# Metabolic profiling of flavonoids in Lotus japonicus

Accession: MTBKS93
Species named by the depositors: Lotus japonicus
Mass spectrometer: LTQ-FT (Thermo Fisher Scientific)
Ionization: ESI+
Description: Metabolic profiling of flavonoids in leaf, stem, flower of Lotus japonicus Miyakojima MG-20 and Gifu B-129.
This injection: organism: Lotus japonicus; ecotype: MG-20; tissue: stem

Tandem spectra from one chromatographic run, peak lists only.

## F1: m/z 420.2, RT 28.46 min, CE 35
(273.1,100%)|(274.1,14%)|(287.0,3%)|(402.1,4%)

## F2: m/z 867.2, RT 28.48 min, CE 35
(419.1,38%)|(420.2,6%)|(575.2,7%)|(576.9,3%)|(686.2,3%)|
(704.1,7%)|(705.1,2%)|(721.1,100%)|(722.0,33%)|(722.2,32%)|
(723.0,10%)|(737.0,4%)|(737.2,5%)|(738.2,2%)

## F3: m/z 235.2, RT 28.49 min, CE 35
(85.9,100%)|(86.9,5%)|(213.9,3%)

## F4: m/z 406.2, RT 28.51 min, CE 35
(209.0,4%)|(259.1,100%)|(260.1,13%)|(276.9,9%)|(388.0,14%)|
(389.0,2%)

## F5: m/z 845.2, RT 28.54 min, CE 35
(303.0,94%)|(449.0,100%)

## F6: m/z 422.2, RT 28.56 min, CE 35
(175.9,5%)|(273.0,8%)|(274.0,19%)|(275.1,8%)|(276.0,21%)|
(277.0,2%)|(293.0,100%)|(294.0,12%)|(333.2,3%)|(404.0,2%)

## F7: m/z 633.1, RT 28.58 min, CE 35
(309.0,2%)|(471.1,100%)|(472.0,21%)|(473.1,3%)|(549.9,3%)|
(550.5,2%)

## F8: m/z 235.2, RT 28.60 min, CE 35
(85.9,100%)|(86.9,4%)

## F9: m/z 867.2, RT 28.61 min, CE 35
(419.1,32%)|(420.1,5%)|(576.9,6%)|(578.9,5%)|(579.2,4%)|
(721.1,100%)|(722.1,36%)|(723.1,6%)|(723.3,7%)

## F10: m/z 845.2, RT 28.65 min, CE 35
(287.0,2%)|(302.9,100%)|(433.0,4%)|(448.9,98%)|(610.9,2%)

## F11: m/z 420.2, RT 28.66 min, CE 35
(273.1,100%)|(274.0,11%)|(402.1,3%)

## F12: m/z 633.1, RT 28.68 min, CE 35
(308.9,3%)|(471.0,100%)|(472.1,22%)|(473.0,6%)

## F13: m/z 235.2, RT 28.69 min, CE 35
(85.9,100%)|(86.9,6%)

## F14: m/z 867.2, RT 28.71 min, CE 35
(419.0,27%)|(420.0,5%)|(435.1,2%)|(721.1,100%)|(722.1,31%)|
(723.0,7%)

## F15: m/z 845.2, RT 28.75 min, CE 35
(287.0,3%)|(303.0,92%)|(432.9,4%)|(449.0,100%)|(610.9,3%)

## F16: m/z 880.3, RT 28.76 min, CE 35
(429.1,7%)|(571.1,18%)|(572.1,7%)|(589.2,100%)|(590.1,30%)|
(611.2,6%)|(629.2,5%)|(631.2,5%)|(637.0,4%)|(700.1,29%)|
(701.1,13%)|(718.1,83%)|(718.8,18%)|(719.1,28%)|(733.1,6%)|
(751.1,89%)|(752.1,18%)|(791.2,4%)|(792.4,4%)|(861.8,8%)|
(862.2,16%)|(863.2,11%)

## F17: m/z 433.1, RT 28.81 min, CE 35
(287.0,100%)|(288.0,13%)

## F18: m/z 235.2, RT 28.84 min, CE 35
(86.0,100%)|(87.0,5%)

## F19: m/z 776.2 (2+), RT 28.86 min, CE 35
(287.0,14%)|(344.0,20%)|(344.5,7%)|(487.0,50%)|(487.6,31%)|
(540.9,6%)|(560.0,37%)|(560.5,22%)|(561.0,9%)|(630.1,20%)|
(630.4,13%)|(631.1,6%)|(649.1,9%)|(703.0,100%)|(703.5,59%)|
(704.1,20%)|(795.1,8%)|(1081.0,9%)|(1082.0,6%)|(1227.0,14%)|
(1227.8,8%)|(1228.1,9%)

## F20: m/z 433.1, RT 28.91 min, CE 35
(287.0,100%)|(288.0,13%)

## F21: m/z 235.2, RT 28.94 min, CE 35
(85.9,100%)|(86.9,5%)

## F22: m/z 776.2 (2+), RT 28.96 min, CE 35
(287.0,17%)|(344.0,33%)|(468.0,7%)|(487.0,85%)|(487.6,32%)|
(488.1,9%)|(541.0,10%)|(560.0,51%)|(560.5,22%)|(630.0,30%)|
(630.5,19%)|(649.1,12%)|(703.0,100%)|(703.5,80%)|(704.0,29%)|
(704.4,8%)|(704.6,10%)|(795.1,13%)|(1080.9,10%)|(1227.0,17%)|
(1227.9,11%)|(1228.2,10%)

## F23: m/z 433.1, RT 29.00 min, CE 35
(287.0,100%)|(287.9,14%)

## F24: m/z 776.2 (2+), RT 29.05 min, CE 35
(287.1,41%)|(344.0,27%)|(433.0,22%)|(487.1,82%)|(487.6,26%)|
(560.1,48%)|(560.5,32%)|(560.9,16%)|(630.0,19%)|(630.5,13%)|
(649.0,15%)|(703.1,100%)|(703.5,74%)|(704.0,29%)|(795.0,22%)|
(795.2,17%)|(1080.9,16%)|(1081.9,13%)|(1119.0,23%)|(1120.0,13%)|
(1227.1,40%)|(1228.0,25%)

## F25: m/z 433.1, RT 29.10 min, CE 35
(287.0,100%)|(288.0,16%)

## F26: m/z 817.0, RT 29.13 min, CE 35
(242.0,8%)|(244.0,4%)|(343.9,11%)|(345.9,17%)|(347.9,9%)|
(437.9,41%)|(439.0,8%)|(439.9,100%)|(440.9,17%)|(441.9,37%)|
(442.9,6%)|(443.8,4%)|(455.6,4%)|(457.1,4%)|(457.5,7%)|
(457.8,3%)|(531.9,6%)|(533.9,13%)|(535.7,4%)|(535.9,6%)|
(619.0,8%)|(655.9,2%)

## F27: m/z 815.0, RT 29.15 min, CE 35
(241.9,10%)|(244.0,4%)|(341.8,5%)|(343.9,18%)|(345.9,15%)|
(437.8,100%)|(438.9,15%)|(439.8,83%)|(440.9,8%)|(441.9,16%)|
(454.9,3%)|(455.3,5%)|(455.6,6%)|(456.2,3%)|(457.4,7%)|
(457.7,6%)|(531.8,12%)|(533.8,13%)|(534.7,2%)|(617.0,9%)|
(619.0,7%)|(650.9,5%)

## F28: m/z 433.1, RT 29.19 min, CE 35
(287.0,100%)|(288.0,13%)

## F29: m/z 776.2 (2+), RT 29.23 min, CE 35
(287.0,44%)|(344.0,31%)|(432.9,15%)|(433.2,14%)|(487.1,78%)|
(487.5,29%)|(488.0,18%)|(560.0,54%)|(560.5,28%)|(630.0,24%)|
(630.4,14%)|(649.0,19%)|(703.0,100%)|(703.5,65%)|(704.0,28%)|
(795.0,25%)|(1080.9,24%)|(1119.0,19%)|(1227.0,49%)|(1227.5,11%)|
(1227.9,26%)|(1229.0,13%)

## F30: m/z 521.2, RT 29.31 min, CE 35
(160.9,72%)|(162.9,45%)|(175.0,8%)|(179.0,7%)|(187.0,21%)|
(216.9,11%)|(217.1,10%)|(279.1,16%)|(291.1,16%)|(306.0,8%)|
(311.1,100%)|(313.1,7%)|(323.0,82%)|(325.2,12%)|(339.9,7%)|
(341.0,84%)|(357.9,25%)|(358.2,26%)|(358.8,57%)|(503.0,31%)|
(503.2,34%)|(504.1,6%)
